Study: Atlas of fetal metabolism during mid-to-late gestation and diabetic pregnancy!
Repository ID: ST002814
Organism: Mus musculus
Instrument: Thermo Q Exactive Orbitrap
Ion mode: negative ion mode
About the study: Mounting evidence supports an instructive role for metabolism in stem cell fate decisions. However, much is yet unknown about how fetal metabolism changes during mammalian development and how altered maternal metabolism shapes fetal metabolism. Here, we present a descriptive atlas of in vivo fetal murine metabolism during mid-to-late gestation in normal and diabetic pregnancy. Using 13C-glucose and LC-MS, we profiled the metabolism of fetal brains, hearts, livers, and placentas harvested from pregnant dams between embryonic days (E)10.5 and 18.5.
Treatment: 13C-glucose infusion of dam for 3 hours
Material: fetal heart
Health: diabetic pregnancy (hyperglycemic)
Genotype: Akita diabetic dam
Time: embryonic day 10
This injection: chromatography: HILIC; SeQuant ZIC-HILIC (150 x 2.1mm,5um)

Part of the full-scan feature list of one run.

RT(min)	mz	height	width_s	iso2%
0.66	182.9301	6.6e4	27	-
0.66	183.0267	6.0e4	27	-
0.66	184.9867	3.7e4	34	-
0.66	166.0249	1.3e4	17	-
0.72	182.9556	1.2e5	54	-
0.72	184.9949	1.4e4	31	-
0.72	166.0826	1.2e4	24	-
0.78	182.9914	1.1e5	44	-
0.78	166.0648	2.0e4	51	-
0.89	166.0754	2.7e4	34	-
0.94	182.9881	9.2e4	61	-
0.94	291.0320	1.2e4	44	-
1.01	165.9979	1.1e4	37	-
1.06	182.9369	1.0e5	14	-
1.06	166.0303	3.1e4	44	-
1.06	184.9893	3.0e4	34	-
1.11	185.0270	3.3e4	30	-
1.18	172.9568	1.6e5	71	-
1.18	182.9301	5.3e4	20	-
1.18	167.0526	2.7e4	44	-
1.18	154.9459	2.3e4	68	-
1.18	166.0473	2.0e4	17	-
1.18	343.0628	2.0e4	51	-
1.23	116.9271	1.4e5	14	-
1.23	194.9050	4.9e4	10	-
1.23	166.0466	2.9e4	58	-
1.34	182.8962	7.9e4	20	-
1.44	747.5165	2.9e5	11	-
1.44	857.5166	2.7e5	9	-
1.49	417.2097	2.5e5	25	-
1.49	72.5900	2.0e5	20	-
1.53	947.4651	2.6e5	17	-
1.57	91.0386	2.8e5	22	-
1.57	748.5234	2.6e5	22	-
1.57	344.1349	2.2e5	17	-
1.57	166.0430	2.1e5	25	-
1.62	395.2442	2.9e5	28	-
1.62	70.3169	2.3e5	27	-
1.62	869.5704	1.8e5	22	-
1.67	528.2697	2.8e5	28	-
1.67	297.2066	2.3e5	25	-
1.71	231.1230	2.9e5	11	-
1.76	582.3396	2.2e5	14	-
1.80	239.1396	1.9e5	19	-
1.80	816.5381	1.7e5	19	-
1.80	868.5684	1.6e5	19	-
1.85	403.0192	2.7e5	19	-
1.85	139.0751	2.6e5	38	-
1.85	184.1332	1.9e5	16	-
1.85	241.1073	1.7e5	22	-
1.85	271.1545	1.5e5	20	-
1.89	183.1016	2.8e5	16	-
1.89	255.1348	2.2e5	14	-
1.89	394.2803	2.1e5	19	-
1.89	175.1327	1.9e5	11	-
1.89	167.0703	1.3e5	16	-
1.94	281.1021	2.7e5	23	-
1.94	301.1204	2.4e5	11	-
1.94	238.1271	2.1e5	11	-
1.94	243.1229	2.0e5	19	-
1.94	213.0759	1.8e5	20	-
1.94	153.0908	1.7e5	14	-
1.94	242.1394	1.7e5	11	-
1.94	295.0816	1.7e5	23	-
1.94	259.1180	1.7e5	14	-
1.99	217.1072	2.7e5	20	-
1.99	261.1342	2.2e5	8	-
1.99	201.0758	1.9e5	26	-
2.03	135.0616	1.4e5	21	-
2.08	174.0218	9.2e4	15	-
2.08	144.0441	8.6e4	28	-
2.08	160.0140	7.3e4	12	-
2.08	192.0655	6.9e4	24	-
2.08	156.0653	6.1e4	18	-
2.13	188.0917	2.0e5	31	-
2.18	214.9871	2.9e5	15	-
2.18	206.0213	2.1e5	18	-
2.18	216.9841	1.1e5	15	-
2.18	253.0855	5.4e4	18	-
2.23	241.1186	5.5e4	15	-
2.33	206.1387	1.3e5	44	-
2.33	204.0327	1.1e5	37	-
2.33	145.0394	1.0e5	47	-
2.33	200.0918	1.0e5	50	-
2.38	113.0229	1.7e5	52	-
2.38	118.0395	1.6e5	16	-
2.38	221.0810	6.6e4	47	-
2.44	93.0332	2.7e5	41	-
2.44	170.9957	2.1e5	172	-
2.44	168.0489	1.8e5	296	-
2.44	115.0022	1.8e5	59	-
2.44	205.1072	1.5e5	46	-
2.44	479.3365	1.1e5	25	-
2.44	451.3051	8.5e4	19	-
2.44	183.0650	5.6e4	25	-
2.49	99.0073	1.7e5	41	-
2.49	108.0203	1.3e5	38	-
2.49	76.0299	7.7e4	25	-
2.49	381.2022	5.8e4	34	-
2.54	121.0669	2.1e5	22	-
